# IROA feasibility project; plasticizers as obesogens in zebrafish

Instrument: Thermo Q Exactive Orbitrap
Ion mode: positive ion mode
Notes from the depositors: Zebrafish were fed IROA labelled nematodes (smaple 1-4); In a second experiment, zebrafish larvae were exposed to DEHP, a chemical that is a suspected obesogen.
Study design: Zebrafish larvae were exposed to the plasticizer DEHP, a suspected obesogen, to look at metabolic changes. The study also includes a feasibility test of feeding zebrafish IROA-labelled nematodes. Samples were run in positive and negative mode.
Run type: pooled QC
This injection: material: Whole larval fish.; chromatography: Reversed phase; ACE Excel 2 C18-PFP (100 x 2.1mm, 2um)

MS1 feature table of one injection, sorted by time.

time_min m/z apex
1.75 167.037 6.9e4
1.75 189.019 8.9e4
1.75 167.977 8.5e4
1.75 100.029 8.2e4
1.75 99.003 4.3e4
1.75 147.989 3.2e4
1.76 137.987 1.0e5
1.76 140.961 3.7e4
1.77 116.966 8.8e4
1.78 121.072 1.2e5
1.78 187.489 3.7e4
1.79 97.991 4.4e4
1.79 230.980 8.6e4
1.79 173.988 8.0e4
1.79 260.106 7.6e4
1.79 165.007 3.2e4
1.79 285.983 3.2e4
1.79 124.999 1.6e5
1.79 320.975 3.9e4
1.80 124.508 1.9e5
1.80 169.036 6.8e4
1.80 108.536 6.1e4
1.80 292.957 4.4e4
1.80 235.002 3.3e4
1.80 137.524 1.3e5
1.80 146.515 1.1e5
1.80 153.499 8.0e4
1.80 326.994 7.7e4
1.80 127.502 5.7e4
1.80 272.972 3.9e4
1.80 156.514 1.4e5
1.80 167.997 9.7e4
1.80 261.009 6.0e4
1.80 128.519 3.5e4
1.81 146.529 7.3e4
1.81 255.009 6.4e4
1.81 213.511 5.1e4
1.81 238.967 4.9e4
1.81 144.494 3.9e4
1.81 203.002 9.6e4
1.81 166.528 8.8e4
1.81 293.999 5.9e4
1.81 218.995 4.1e4
1.81 113.505 1.5e5
1.81 228.982 6.1e4
1.82 214.003 2.7e5
1.82 119.090 1.4e5
1.82 218.026 9.6e4
1.82 285.018 8.9e4
1.82 436.985 7.0e4
1.82 191.002 6.2e4
1.82 232.988 1.0e5
1.82 616.038 1.0e5
1.82 519.022 7.2e4
1.82 232.076 6.5e4
1.82 429.024 1.5e5
1.82 426.019 1.0e5
1.82 72.007 9.7e4
1.82 423.510 9.0e4
1.82 180.040 8.2e4
1.82 410.021 7.5e4
1.82 404.536 3.3e4
1.83 428.978 2.7e5
1.83 195.038 2.5e5
1.83 220.032 1.7e5
1.83 133.032 1.7e5
1.83 115.003 1.6e5
1.83 404.034 1.4e5
1.83 282.082 1.4e5
1.83 621.050 1.3e5
1.83 88.076 1.1e5
1.83 443.991 1.1e5
1.83 310.530 8.9e4
1.83 207.028 7.0e4
1.83 165.039 1.3e5
1.83 424.012 1.0e5
1.83 114.066 7.0e4
1.83 445.001 1.4e5
1.83 164.055 1.2e5
1.83 136.039 6.6e4
1.83 84.020 6.5e4
1.83 135.096 5.6e4
1.83 222.061 4.1e4
1.83 158.023 3.4e4
1.84 291.009 2.0e5
1.84 215.519 1.8e5
1.84 252.070 1.6e5
1.84 223.039 1.3e5
1.84 104.070 1.1e5
1.84 430.993 1.1e5
1.84 151.042 9.0e4
1.84 117.018 8.1e4
1.84 313.027 8.0e4
1.84 414.066 7.9e4
1.84 192.015 6.4e4
1.84 259.085 5.9e4
1.84 128.519 5.4e4
1.84 434.004 3.3e4
1.84 310.016 3.1e5
1.84 169.010 1.4e5
